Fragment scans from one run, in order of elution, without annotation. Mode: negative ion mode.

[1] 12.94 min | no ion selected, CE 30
```text
59.0143   1.000
64.3197   0.119
66.7468   0.079
73.0271   0.119
82.9522   0.079
84.0532   0.079
92.9273   0.079
94.9274   0.158
102.9612   0.277
108.0248   0.158
112.9850   0.554
126.9954   0.119
141.0142   0.119
238.9205   0.081
266.9960   0.277
268.9868   0.119
325.2162   0.119
358.8808   0.119
```

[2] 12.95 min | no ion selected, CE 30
```text
55.9661   0.101
59.0138   1.000
71.0509   0.101
86.2292   0.101
87.0080   0.101
87.0495   0.101
89.0211   0.152
93.6344   0.101
94.9242   0.152
95.5027   0.101
102.9545   0.405
112.9874   0.354
127.0007   0.405
129.9720   0.202
141.0144   0.405
155.9866   0.202
180.9769   0.152
266.9852   0.594
```

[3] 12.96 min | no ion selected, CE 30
```text
59.0117   1.000
68.9923   0.127
84.6267   0.127
92.9256   0.317
102.9549   0.507
104.9549   0.317
110.9775   0.127
112.9882   0.751
123.0017   0.127
124.1820   0.127
127.0069   0.127
133.0850   0.254
141.0140   0.317
156.1063   0.190
168.0519   0.190
180.9651   0.190
238.9255   0.190
266.9933   0.888
```

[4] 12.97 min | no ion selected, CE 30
```text
54.3232   0.100
59.0150   1.000
60.7796   0.100
73.0282   0.200
78.9585   0.150
92.9334   0.200
102.9566   0.300
108.0171   0.150
112.9877   0.500
127.0013   0.150
133.0927   0.200
141.0230   0.300
146.9660   0.200
249.0561   0.400
266.9906   0.200
268.9793   0.400
341.1067   0.389
511.1833   0.150
```

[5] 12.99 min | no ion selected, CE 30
```text
59.0125   1.000
68.9969   0.148
100.9275   0.111
101.0626   0.111
102.9530   0.296
104.9551   0.111
112.9860   0.370
127.0059   0.148
128.9546   0.111
129.1006   0.111
130.9422   0.185
133.0883   0.667
141.0160   0.167
156.9766   0.111
249.0721   0.481
250.0678   0.148
341.1078   0.148
383.1639   0.407
```

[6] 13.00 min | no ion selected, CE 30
```text
59.0150   1.000
66.9539   0.100
91.0469   0.150
102.9566   0.300
108.0203   0.350
112.9831   0.700
119.0316   0.200
127.0005   0.250
133.0871   0.838
141.0140   0.250
238.9255   0.150
243.0719   0.150
249.0684   0.900
266.9763   0.300
341.1245   0.250
377.2150   0.250
383.1721   0.450
511.1941   0.150
```

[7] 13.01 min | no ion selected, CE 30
```text
59.0135   1.000
91.0455   0.125
92.0221   0.167
102.9595   0.208
112.9868   0.619
125.0970   0.125
127.0104   0.208
133.0846   0.708
141.0231   0.167
156.1109   0.167
248.9557   0.125
249.0780   1.000
250.0743   0.208
250.8602   0.125
251.1480   0.125
341.1211   0.250
383.1697   0.417
411.2229   0.125
```

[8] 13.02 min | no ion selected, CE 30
```text
59.0137   1.000
78.9585   0.145
87.0415   0.193
100.0433   0.145
102.9580   0.356
112.9837   0.785
127.0038   0.289
133.0877   0.492
141.0194   0.145
201.0632   0.193
240.1765   0.145
243.0956   0.241
249.0655   0.385
250.0650   0.145
253.0983   0.145
341.1172   0.385
383.1562   0.385
384.1919   0.193
```

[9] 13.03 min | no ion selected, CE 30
```text
59.0154   1.000
91.0411   0.337
92.9241   0.168
112.9818   0.674
127.0042   0.449
130.9375   0.168
133.0838   0.393
133.8706   0.168
141.0194   0.168
185.1234   0.225
238.9482   0.225
240.1667   0.225
249.0650   0.281
289.0832   0.168
341.1108   0.337
355.0813   0.168
383.1623   0.337
511.2053   0.168
```

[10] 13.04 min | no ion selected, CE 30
```text
59.0153   1.000
63.3240   0.118
78.9602   0.235
83.2734   0.118
102.9597   0.177
112.9909   0.499
114.5664   0.118
127.0063   0.252
129.9762   0.177
133.0883   0.294
141.0182   0.235
154.0142   0.118
157.0785   0.118
240.1618   0.353
249.0621   0.471
253.1177   0.177
341.1128   0.235
383.1620   0.177
```

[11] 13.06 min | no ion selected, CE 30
```text
58.8698   0.088
59.0125   1.000
59.0403   0.088
102.9539   0.220
108.0207   0.132
112.9865   0.659
119.0399   0.176
127.0098   0.176
133.0867   0.176
141.0132   0.176
146.9737   0.132
148.9835   0.132
157.0207   0.132
170.9533   0.132
209.0853   0.264
245.0721   0.132
249.0726   0.395
408.0317   0.132
```

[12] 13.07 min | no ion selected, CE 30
```text
50.3138   0.105
59.0130   1.000
68.6112   0.105
68.9932   0.211
87.0452   0.158
102.9536   0.158
104.9477   0.105
108.0255   0.211
109.0307   0.263
112.9847   0.684
114.6916   0.105
127.0059   0.211
128.0891   0.158
141.0232   0.158
143.9958   0.158
202.9066   0.167
209.0778   0.263
266.9976   0.158
```

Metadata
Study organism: Drosophila melanogaster
MS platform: Waters Xevo QTofMS
Sample: age: 7 days; organism: Drosophila melanogaster; sex: male; strain: w1118; genotype: lipt2+/
Project: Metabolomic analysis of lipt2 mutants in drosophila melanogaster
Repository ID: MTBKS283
